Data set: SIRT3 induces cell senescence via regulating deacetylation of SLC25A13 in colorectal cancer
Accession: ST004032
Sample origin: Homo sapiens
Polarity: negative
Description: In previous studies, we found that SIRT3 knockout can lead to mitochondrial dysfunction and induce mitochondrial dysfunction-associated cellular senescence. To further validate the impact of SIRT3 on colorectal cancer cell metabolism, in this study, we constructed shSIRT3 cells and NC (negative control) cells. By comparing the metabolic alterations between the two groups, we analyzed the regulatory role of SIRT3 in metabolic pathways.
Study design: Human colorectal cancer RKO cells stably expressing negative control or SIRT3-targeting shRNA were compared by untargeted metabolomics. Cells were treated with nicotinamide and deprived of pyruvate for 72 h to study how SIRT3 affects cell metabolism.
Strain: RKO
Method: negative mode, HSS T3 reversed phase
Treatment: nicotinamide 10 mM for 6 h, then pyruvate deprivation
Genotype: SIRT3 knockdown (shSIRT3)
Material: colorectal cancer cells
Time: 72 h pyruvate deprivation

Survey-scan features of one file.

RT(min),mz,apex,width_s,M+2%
3.61,309.855,2.6e5,17,-
3.61,134.893,2.0e5,24,-
3.61,395.068,1.6e5,13,-
3.61,507.138,1.6e5,11,-
3.62,207.835,2.8e5,19,-
3.62,224.920,2.3e5,28,-
3.62,222.828,2.1e5,16,-
3.62,179.935,1.8e5,27,-
3.62,205.034,1.7e5,12,-
3.64,227.893,2.1e5,25,-
3.64,217.864,1.8e5,14,-
3.66,422.086,1.7e6,20,-
3.66,195.809,1.1e6,29,-
3.66,199.803,7.4e5,28,-
3.66,205.838,2.6e5,21,-
3.67,363.033,4.3e5,38,-
3.67,379.951,3.8e5,44,-
3.67,635.063,2.4e5,20,-
3.67,224.826,2.1e5,17,-
3.69,101.022,1.8e6,14,-
3.69,203.048,2.3e5,22,-
3.69,349.865,1.9e5,10,-
3.69,243.181,1.9e5,13,-
3.71,199.096,1.8e5,20,-
3.74,347.108,2.0e5,22,-
3.74,87.923,1.8e5,21,-
3.76,103.038,7.8e5,25,-
3.76,172.096,2.2e5,19,-
3.79,132.866,1.4e6,4,-
3.79,635.565,1.7e5,7,-
3.79,215.127,1.7e5,64,-
3.79,573.558,1.6e5,6,-
3.81,633.124,6.9e5,19,-
3.81,290.063,3.7e5,25,-
3.81,188.931,3.2e5,25,-
3.81,232.930,2.6e5,36,-
3.81,322.070,2.4e5,12,-
3.82,667.061,4.0e5,18,-
3.82,304.059,2.2e5,10,-
3.82,96.837,2.0e5,8,-
3.84,664.053,5.7e5,21,-
3.84,338.065,3.8e5,16,-
3.84,391.134,3.7e5,14,-
3.84,131.069,2.2e5,27,-
3.84,158.044,1.8e5,16,-
3.86,147.064,1.1e6,26,-
3.86,140.033,7.3e5,32,-
3.86,111.043,1.6e5,8,-
3.87,665.061,9.2e5,22,-
3.87,148.061,3.4e5,10,-
3.89,369.922,1.3e6,40,-
3.89,105.934,2.2e5,31,-
3.89,289.224,1.8e5,24,-
3.91,742.065,5.5e5,42,-
3.91,96.836,4.5e5,11,-
3.91,695.091,2.3e5,7,-
3.91,125.022,2.3e5,21,-
3.91,362.101,2.3e5,16,-
3.91,554.121,2.0e5,8,-
3.91,201.112,1.9e5,7,-
3.91,333.960,1.7e5,9,-
3.92,124.038,6.0e5,59,-
3.92,385.988,4.7e5,31,-
3.92,243.184,3.5e5,33,-
3.92,138.054,1.6e5,25,-
3.94,246.068,2.5e5,18,-
3.94,381.994,2.0e5,9,-
3.96,367.925,2.1e6,41,-
3.96,332.957,1.1e6,30,-
3.96,407.896,8.9e5,38,-
3.96,404.973,7.3e5,32,-
3.96,308.061,6.4e5,32,-
3.96,418.091,5.4e5,22,-
3.96,384.991,4.7e5,24,-
3.96,533.912,3.4e5,28,-
3.96,455.970,3.0e5,39,-
3.96,392.987,2.8e5,18,-
3.96,365.046,2.8e5,17,-
3.96,389.994,2.5e5,17,-
3.96,400.978,2.0e5,23,-
3.96,532.905,1.8e5,23,-
3.96,211.913,1.6e5,12,-
3.97,259.056,1.6e6,22,-
3.97,244.058,1.4e6,22,-
3.97,243.048,1.2e6,26,-
3.97,174.954,8.2e5,148,-
3.97,373.960,8.0e5,23,41
3.97,377.119,5.7e5,13,-
3.97,136.861,5.3e5,49,-
3.97,573.055,4.2e5,14,-
3.97,385.968,4.1e5,13,-
3.97,365.929,3.1e5,39,-
3.97,371.919,2.5e5,16,-
3.97,359.988,2.1e5,9,-
3.97,603.037,2.1e5,18,-
3.97,500.916,2.0e5,5,-
3.97,379.035,2.0e5,33,-
3.97,273.035,1.9e5,10,-
3.97,301.019,1.7e5,21,-
3.99,377.954,1.2e6,43,-
3.99,243.051,1.1e6,22,-
3.99,133.049,9.3e5,21,-
3.99,383.056,6.0e5,21,-
3.99,367.061,4.7e5,14,-
3.99,334.955,4.2e5,26,-
3.99,243.044,3.9e5,31,-
3.99,538.046,3.1e5,15,-
3.99,143.863,2.1e5,10,-
3.99,243.081,2.1e5,16,-
3.99,492.912,2.0e5,11,-
3.99,161.874,2.0e5,9,-
4.01,152.033,1.2e6,27,-
4.01,319.077,5.8e5,25,-
4.01,349.051,2.3e5,10,-
4.01,608.028,2.1e5,18,-
4.01,201.058,2.0e5,11,-
4.01,504.910,1.9e5,18,-
4.02,187.859,2.0e6,108,-
4.02,132.866,1.8e6,16,-
4.02,140.033,1.0e6,15,-
4.02,357.054,8.9e5,27,-
4.02,390.991,8.1e5,24,-
4.02,576.017,6.6e5,20,30
4.02,327.022,6.5e5,56,-
4.02,82.028,4.5e5,25,-
4.02,341.028,4.1e5,27,-
4.02,359.976,3.6e5,25,-
4.02,363.931,3.6e5,29,-
4.02,94.028,2.7e5,32,-
4.02,182.044,2.4e5,19,-
4.02,346.054,2.1e5,72,-
4.02,146.023,2.0e5,86,-
4.02,687.971,2.0e5,13,-
4.02,260.059,1.8e5,11,-
4.02,386.004,1.8e5,19,-
4.02,440.962,1.6e5,20,-
4.02,412.973,1.6e5,8,-
4.02,536.046,1.6e5,9,-
4.04,344.986,1.7e6,25,40
4.04,275.051,1.7e6,20,-
4.04,305.061,9.7e5,21,-
4.04,277.067,7.6e5,18,-
4.04,487.130,6.0e5,16,-
4.04,685.971,5.7e5,15,-
4.04,287.051,4.8e5,11,-
4.04,331.077,4.1e5,31,-
4.04,153.029,3.7e5,30,-
4.04,293.061,3.7e5,18,-
4.04,490.916,3.6e5,25,-
4.04,241.045,3.5e5,14,-
4.04,406.902,3.3e5,39,-
4.04,112.021,3.0e5,25,-
4.04,386.975,1.8e5,17,-
4.04,329.019,1.7e5,5,-
4.05,200.055,2.1e6,25,-
4.05,134.863,9.0e5,54,-
4.05,243.071,8.6e5,15,-
4.05,340.990,5.5e5,21,-
4.05,289.080,4.7e5,14,-
4.05,404.905,3.5e5,39,-
4.05,387.993,3.2e5,22,-
4.05,368.929,3.0e5,13,-
4.05,312.052,2.7e5,17,-
4.05,401.907,2.1e5,19,-
4.05,336.953,2.0e5,18,-
4.05,289.228,1.9e5,26,-
4.05,81.020,1.8e5,13,-
4.07,289.053,4.7e5,6,-
4.07,328.077,1.9e5,5,-
4.07,303.045,1.7e5,11,-
4.09,101.022,1.9e6,5,-
4.09,134.045,1.8e6,30,-
4.09,410.973,4.6e5,32,-
4.09,302.050,2.9e5,20,-
4.09,386.995,1.7e5,6,-
4.09,686.973,1.6e5,11,-
4.11,405.981,2.4e5,9,-
4.11,487.907,2.4e5,8,-
4.11,434.140,1.9e5,10,-
4.11,535.914,1.7e5,17,-
4.12,488.915,2.1e5,18,-
4.12,139.038,1.7e5,7,-
4.14,127.013,1.7e6,455,-
4.14,320.061,1.2e6,17,-
4.15,394.944,3.6e5,42,-
4.17,336.086,5.0e5,47,-
4.19,136.038,2.1e5,93,-
4.20,89.019,1.7e5,14,-
4.25,222.828,2.2e5,47,-
4.29,134.045,1.5e6,9,-
4.34,233.945,1.6e5,80,-
4.35,122.892,5.7e5,66,-
4.35,227.893,3.6e5,70,-
4.35,342.824,1.8e5,66,-
4.37,96.968,1.8e6,68,-
4.37,303.082,2.8e5,19,-
4.37,178.976,2.3e5,74,-
4.40,189.856,1.2e6,109,-
4.40,242.886,2.2e5,55,-
4.42,205.838,9.3e5,50,-
4.42,207.835,8.7e5,52,-
4.42,215.867,8.5e5,59,-
4.42,146.964,3.9e5,76,-
4.42,297.826,3.1e5,78,-
4.42,209.832,2.9e5,52,-
4.44,103.918,1.4e6,27,-
4.44,252.915,7.4e5,77,-
4.44,217.864,5.4e5,56,-
4.44,187.872,2.3e5,52,-
4.44,224.825,2.2e5,43,-
4.45,362.874,4.6e5,233,-
4.50,190.070,1.1e6,22,-
4.50,225.896,1.1e6,71,-
4.50,197.901,6.7e5,71,-
4.52,141.911,2.2e5,79,-
4.52,191.853,2.1e5,79,-
4.52,375.842,1.8e5,70,-
4.52,239.902,1.8e5,60,-
4.54,157.861,2.0e5,56,-
4.54,168.885,2.0e5,61,-
4.54,338.829,1.7e5,84,-
4.55,435.117,4.8e5,17,-
4.55,159.877,2.6e5,80,-
4.55,245.893,2.6e5,59,-
4.55,186.896,2.5e5,60,-
4.59,99.043,2.2e5,184,-
4.60,105.017,6.0e5,140,-
4.60,188.947,2.4e5,71,-
4.62,101.023,1.9e6,59,-
4.62,117.017,1.7e6,84,-
4.62,134.045,1.5e6,17,-
4.62,89.019,1.9e5,17,-
4.65,241.897,1.5e6,62,-
4.65,199.898,2.5e5,68,-
4.65,232.857,1.9e5,50,-
4.67,103.918,1.5e6,13,-
4.67,324.844,2.8e5,75,-
4.71,134.045,1.6e6,7,-
4.71,170.869,2.3e5,82,-
4.72,212.883,1.7e5,67,-
4.77,226.908,2.1e5,71,-
4.79,125.034,1.0e6,12,-
4.79,243.898,6.7e5,59,-
4.79,141.866,2.5e5,77,-
4.79,498.782,2.1e5,75,-
4.79,89.025,1.6e5,24,-
4.81,103.918,1.5e6,11,-
4.81,216.875,8.4e5,72,-
4.81,258.915,4.0e5,81,-
4.81,248.921,2.5e5,233,-
4.81,235.119,2.1e5,19,-
4.81,208.934,1.9e5,81,-
4.81,260.022,1.9e5,22,-
4.81,124.889,1.7e5,63,-
4.81,455.785,1.6e5,50,-
4.82,134.045,1.6e6,7,-
4.86,312.107,1.9e5,38,-
4.87,125.034,1.2e6,12,-
4.87,326.829,2.0e5,75,-
4.87,188.091,1.7e5,33,-
4.91,103.918,1.5e6,9,-
4.92,199.885,2.2e5,68,-
4.96,218.066,7.5e5,22,-
5.01,116.033,1.2e6,126,-
5.04,292.139,3.9e5,36,-
5.09,134.045,1.6e6,15,-
5.11,588.073,2.8e5,142,-
5.13,224.907,9.2e5,65,-
5.14,197.888,7.1e5,74,-
5.21,347.038,1.1e6,59,-
5.21,162.021,1.7e5,18,-
5.23,131.033,8.1e5,22,-
5.24,134.045,1.6e6,10,-
5.26,91.002,1.1e6,60,-
5.28,339.837,1.7e5,64,-
5.29,103.918,1.4e6,18,-
5.29,541.055,2.3e5,19,-
5.29,762.026,1.7e5,28,-
5.33,134.045,1.6e6,7,-
5.34,540.051,1.0e6,24,-
5.38,96.968,1.3e6,5,-
5.41,96.836,2.2e5,12,-
5.43,160.006,2.9e5,22,-
5.45,96.968,1.3e6,4,-
5.46,214.071,1.7e5,37,-
5.48,703.037,2.0e5,28,-
5.51,649.091,6.5e5,14,-
5.51,917.718,3.3e5,11,-
5.51,971.135,3.2e5,11,-
5.51,336.049,2.3e5,22,-
5.51,698.032,2.0e5,16,-
5.53,96.968,1.3e6,6,-
5.53,103.918,1.2e6,7,-
5.53,611.091,6.1e5,14,-
5.53,611.101,5.5e5,15,-
5.53,701.039,3.3e5,26,-
5.53,290.098,2.8e5,16,-
5.53,754.049,2.3e5,18,-
5.53,635.600,2.3e5,15,-
5.53,611.076,1.9e5,7,-
5.53,660.058,1.8e5,14,-
5.53,318.093,1.6e5,16,-
5.55,637.598,2.0e6,13,-
5.55,322.070,1.9e6,15,4
5.55,633.124,1.5e6,21,10
5.55,304.060,1.3e6,15,-
5.55,122.023,9.8e5,10,-
5.55,362.049,8.3e5,60,-
5.55,663.064,5.6e5,18,-
5.55,764.986,4.9e5,22,88
5.55,709.116,3.0e5,16,-
5.55,288.082,2.8e5,18,-
5.55,640.601,2.7e5,13,-
5.55,627.137,1.7e5,8,-
5.56,354.060,1.3e6,15,-
5.56,669.057,9.4e5,18,25
5.56,665.559,8.0e5,16,-
5.56,706.064,5.1e5,17,-
5.56,917.217,4.7e5,10,-
5.56,305.044,4.6e5,25,-
5.56,944.176,4.4e5,9,-
5.56,696.037,3.8e5,17,-
5.56,781.988,3.1e5,23,-
5.56,321.062,2.8e5,14,-
5.56,700.029,2.5e5,23,-
5.56,272.088,2.4e5,12,-
5.56,152.787,2.2e5,16,-
5.56,648.590,1.9e5,16,-
5.58,664.558,9.1e5,16,-
5.58,639.101,8.3e5,13,-
5.58,305.085,4.5e5,17,-
5.58,370.055,3.1e5,16,-
5.58,692.020,2.7e5,13,-
5.58,970.632,2.5e5,13,-
5.58,693.020,2.5e5,16,-
5.58,687.042,2.4e5,27,-
5.58,209.065,1.9e5,236,-
5.58,636.100,1.6e5,10,-
5.60,134.045,1.6e6,14,-
5.60,96.968,1.2e6,5,-
5.60,662.058,3.7e5,17,-
5.60,650.093,1.8e5,20,-
5.60,809.983,1.6e5,23,-
5.61,96.958,8.5e5,160,-
5.61,96.836,2.8e5,4,-
5.61,768.983,2.3e5,23,-
5.61,149.023,2.0e5,230,-
5.63,692.521,2.1e5,14,-
5.70,103.918,1.6e6,7,-
5.73,96.968,1.4e6,7,-
5.76,262.128,3.4e5,49,-
5.78,187.859,1.3e6,137,-
5.78,160.840,3.8e5,37,-
5.78,162.837,3.5e5,35,-
5.78,199.885,2.5e5,138,-
5.78,186.896,2.2e5,136,-
5.78,159.877,1.8e5,60,-
5.83,101.023,2.0e6,35,-
5.83,178.976,2.4e5,122,-
5.85,348.858,5.3e5,231,-
5.85,141.911,2.0e5,70,-
5.88,224.920,5.5e5,136,-
5.91,197.806,1.9e5,29,-
5.96,212.883,1.8e5,131,-
5.98,192.032,2.0e5,22,-
6.00,103.918,2.0e6,18,-
6.00,191.927,2.1e5,140,-
6.01,96.968,1.4e6,66,-
6.01,340.852,3.7e5,136,-
6.03,134.045,1.7e6,25,-
6.03,123.945,1.3e6,144,-
6.03,113.059,1.9e5,235,-
6.05,122.023,1.1e6,138,-
6.05,151.038,2.1e5,253,-
6.05,144.941,1.9e5,139,-
6.10,103.918,1.9e6,17,-
6.10,349.866,4.6e5,139,-
6.12,134.045,1.6e6,6,-
6.15,274.858,1.9e5,142,-
6.15,350.070,1.7e5,18,-
6.18,177.021,1.6e5,22,-
6.20,345.079,6.2e5,23,-
6.23,382.008,1.0e6,24,-
6.23,372.078,3.9e5,19,-
6.23,427.005,3.5e5,18,-
6.25,430.013,2.1e5,18,-
6.25,320.863,1.9e5,131,-
6.25,381.000,1.7e5,15,-
6.25,428.012,1.7e5,16,-
6.27,283.087,1.3e6,20,-
6.27,283.080,1.9e5,18,-
6.27,150.040,1.8e5,29,-
6.28,160.060,3.7e5,39,-
6.33,336.857,1.7e6,137,-
6.33,207.917,1.5e6,139,-
6.35,103.918,1.9e6,4,-
6.35,188.931,7.0e5,217,-
6.35,104.926,5.8e5,138,-
6.35,355.848,1.9e5,133,-
6.37,484.787,2.2e5,85,-
